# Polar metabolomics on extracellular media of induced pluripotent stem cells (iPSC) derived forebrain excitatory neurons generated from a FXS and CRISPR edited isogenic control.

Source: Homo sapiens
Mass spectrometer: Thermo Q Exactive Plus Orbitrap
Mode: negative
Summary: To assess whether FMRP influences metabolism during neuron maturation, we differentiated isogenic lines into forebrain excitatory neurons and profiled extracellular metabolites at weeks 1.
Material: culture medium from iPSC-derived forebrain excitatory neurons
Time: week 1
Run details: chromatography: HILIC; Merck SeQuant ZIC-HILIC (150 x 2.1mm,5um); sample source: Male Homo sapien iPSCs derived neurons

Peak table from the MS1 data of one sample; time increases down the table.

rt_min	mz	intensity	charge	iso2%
9.99	215.068	4.3e4	-	-
9.99	136.014	4.3e4	-	-
9.99	195.067	4.1e4	-	-
9.99	126.019	4.0e4	-	-
9.99	244.084	3.9e4	-	-
9.99	139.014	3.8e4	-	-
9.99	141.066	3.4e4	-	-
9.99	226.085	3.4e4	-	-
9.99	182.056	3.2e4	-	-
9.99	266.116	3.0e4	-	-
9.99	249.089	3.0e4	-	-
9.99	226.109	3.0e4	-	-
10.01	149.046	2.3e5	-	-
10.01	146.035	1.7e5	-	-
10.01	160.062	1.2e5	-	-
10.01	135.055	1.2e5	-	-
10.01	178.061	9.1e4	-	-
10.01	169.051	8.6e4	-	-
10.01	200.057	8.3e4	-	-
10.01	193.072	8.3e4	-	-
10.01	151.050	8.1e4	-	-
10.01	205.073	7.6e4	-	-
10.01	165.077	7.2e4	-	-
10.01	177.041	6.9e4	-	-
10.01	142.040	6.7e4	-	-
10.01	176.082	6.7e4	-	-
10.01	98.035	6.4e4	-	-
10.01	212.057	6.4e4	-	-
10.01	153.030	5.8e4	-	-
10.01	203.057	5.6e4	-	-
10.01	167.057	5.0e4	-	-
10.01	190.062	4.8e4	-	-
10.01	187.073	4.3e4	-	-
10.01	126.030	3.8e4	-	-
10.01	246.100	3.3e4	-	-
10.04	74.992	1.3e5	-	-
10.04	163.039	3.1e4	-	-
10.06	211.097	3.6e4	-	-
10.09	155.065	1.4e5	-	-
10.09	216.036	5.1e4	-	-
10.09	206.046	3.7e4	-	-
10.09	165.074	3.2e4	-	-
10.11	121.028	2.0e5	-	-
10.11	196.935	4.7e4	-	-
10.11	221.104	3.2e4	-	-
10.13	126.935	3.0e5	-	-
10.13	118.050	2.5e5	-	-
10.13	87.044	2.1e5	-	-
10.13	192.051	3.3e4	-	-
10.13	222.078	3.2e4	-	-
10.16	106.980	3.8e4	-	-
10.18	93.045	6.2e4	-	-
10.18	217.084	3.5e4	-	-
10.21	74.023	2.0e5	-	-
10.21	335.158	1.6e5	1	1
10.21	203.093	8.2e4	-	-
10.21	143.035	6.1e4	-	-
10.21	182.046	5.9e4	-	-
10.21	172.051	5.9e4	-	-
10.21	110.071	4.4e4	-	-
10.21	218.104	3.9e4	-	-
10.21	220.084	3.4e4	-	-
10.21	112.984	3.2e4	-	-
10.21	119.043	3.1e4	-	-
10.23	176.043	1.0e5	-	-
10.23	187.108	5.5e4	-	-
10.23	252.100	5.1e4	-	-
10.23	239.040	3.8e4	-	-
10.23	217.109	3.7e4	-	-
10.23	167.107	3.4e4	-	-
10.26	307.151	1.7e5	-	-
10.26	156.066	3.9e4	-	-
10.26	283.104	3.6e4	-	-
10.26	200.173	3.4e4	-	-
10.28	138.066	1.7e5	-	-
10.28	251.097	1.6e5	-	-
10.28	117.020	1.5e5	-	-
10.28	147.030	1.0e5	-	-
10.28	162.078	8.2e4	-	-
10.28	135.067	7.9e4	-	-
10.28	155.035	7.7e4	-	-
10.28	255.101	6.9e4	-	-
10.28	162.030	6.8e4	-	-
10.28	170.046	6.4e4	-	-
10.28	185.046	6.4e4	-	-
10.28	104.024	6.0e4	-	-
10.28	217.073	5.7e4	-	-
10.28	76.003	4.6e4	-	-
10.28	165.040	4.5e4	-	-
10.28	215.093	4.5e4	-	-
10.28	201.089	4.4e4	-	-
10.28	79.029	4.4e4	-	-
10.28	119.035	4.3e4	-	-
10.28	84.019	4.3e4	-	-
10.28	115.050	3.8e4	-	-
10.28	158.054	3.7e4	-	-
10.28	182.056	3.6e4	-	-
10.28	220.084	3.4e4	-	-
10.28	141.066	3.4e4	-	-
10.28	231.088	3.4e4	-	-
10.28	122.071	3.1e4	-	-
10.30	121.028	1.9e5	-	-
10.30	133.040	1.4e5	-	-
10.30	282.112	1.3e5	-	-
10.30	146.054	8.9e4	-	-
10.30	156.056	8.7e4	-	-
10.30	89.013	8.3e4	-	-
10.30	199.062	7.7e4	-	-
10.30	172.070	5.3e4	-	-
10.30	117.045	5.1e4	-	-
10.30	147.055	4.2e4	-	-
10.30	195.067	3.4e4	-	-
10.30	187.073	3.3e4	-	-
10.30	112.050	3.2e4	-	-
10.30	259.095	3.2e4	-	-
10.30	231.100	3.1e4	-	-
10.30	100.003	3.1e4	-	-
10.30	227.104	3.1e4	-	-
10.30	258.100	3.0e4	-	-
10.35	152.926	3.0e4	-	-
10.36	425.081	8.9e4	-	-
10.38	78.958	1.3e5	-	-
10.38	264.101	1.1e5	1	-
10.38	229.084	6.5e4	-	-
10.38	149.035	5.7e4	-	-
10.38	115.029	4.9e4	-	-
10.38	218.068	4.4e4	-	-
10.38	187.098	3.8e4	-	-
10.38	220.084	3.5e4	-	-
10.38	265.093	3.4e4	-	-
10.38	227.068	3.3e4	-	-
10.38	136.014	3.2e4	-	-
10.38	231.100	3.1e4	-	-
10.40	233.087	1.1e5	1	19
10.40	148.961	5.8e4	-	-
10.42	118.050	1.8e5	-	-
10.42	154.946	1.4e5	-	-
10.45	162.959	1.3e5	-	-
10.45	173.957	3.9e4	-	-
10.50	228.932	7.5e4	-	-
10.50	462.115	3.1e4	1	-
10.52	440.133	2.5e5	1	-
10.52	136.051	2.2e5	-	-
10.52	219.562	1.7e5	-	-
10.52	180.957	1.0e5	-	-
10.52	222.915	6.9e4	-	-
10.52	80.010	3.5e4	-	-
10.55	126.935	2.8e5	-	-
10.55	118.050	1.7e5	-	-
10.55	176.941	3.7e4	-	-
10.55	158.943	3.7e4	-	-
10.57	352.089	4.5e4	1	-
10.57	220.064	4.4e4	-	-
10.59	74.023	1.8e5	-	-
10.59	156.942	1.2e5	-	-
10.59	199.969	9.9e4	-	-
10.59	262.908	5.1e4	-	-
10.59	188.954	4.2e4	-	-
10.62	136.051	3.0e5	-	-
10.62	90.008	2.7e5	-	-
10.62	78.958	1.4e5	-	-
10.62	207.088	3.0e4	-	-
10.64	192.919	4.3e4	-	-
10.64	115.014	3.2e4	-	-
10.64	151.039	3.1e4	-	-
10.64	104.024	3.1e4	-	-
10.65	240.871	4.1e4	-	-
10.67	246.930	5.0e4	-	-
10.67	140.977	3.4e4	-	-
10.69	136.051	2.4e5	-	-
10.69	118.050	1.7e5	-	-
10.69	74.992	1.7e5	-	-
10.69	321.131	7.5e4	1	-
10.69	185.046	5.1e4	-	-
10.69	108.032	4.4e4	-	-
10.69	177.041	3.7e4	-	-
10.69	237.871	3.3e4	-	-
10.69	266.116	3.3e4	-	-
10.69	186.067	3.3e4	-	-
10.69	187.097	3.0e4	-	-
10.69	164.065	3.0e4	-	-
10.72	96.968	2.5e5	-	-
10.72	87.044	2.2e5	-	-
10.72	146.965	6.1e4	-	-
10.72	77.968	3.8e4	-	-
10.74	140.965	5.6e4	-	-
10.74	122.966	4.6e4	-	-
10.76	126.935	2.8e5	-	-
10.79	276.973	5.5e4	-	-
10.79	224.916	3.3e4	-	-
10.81	72.008	3.9e4	-	-
10.84	220.101	3.0e4	-	-
10.86	82.028	3.0e5	-	-
10.86	124.050	2.1e5	-	-
10.86	117.020	1.1e5	-	-
10.86	94.003	9.2e4	-	-
10.86	155.035	6.2e4	-	-
10.86	177.041	6.1e4	-	-
10.86	147.030	6.1e4	-	-
10.86	176.057	5.7e4	-	-
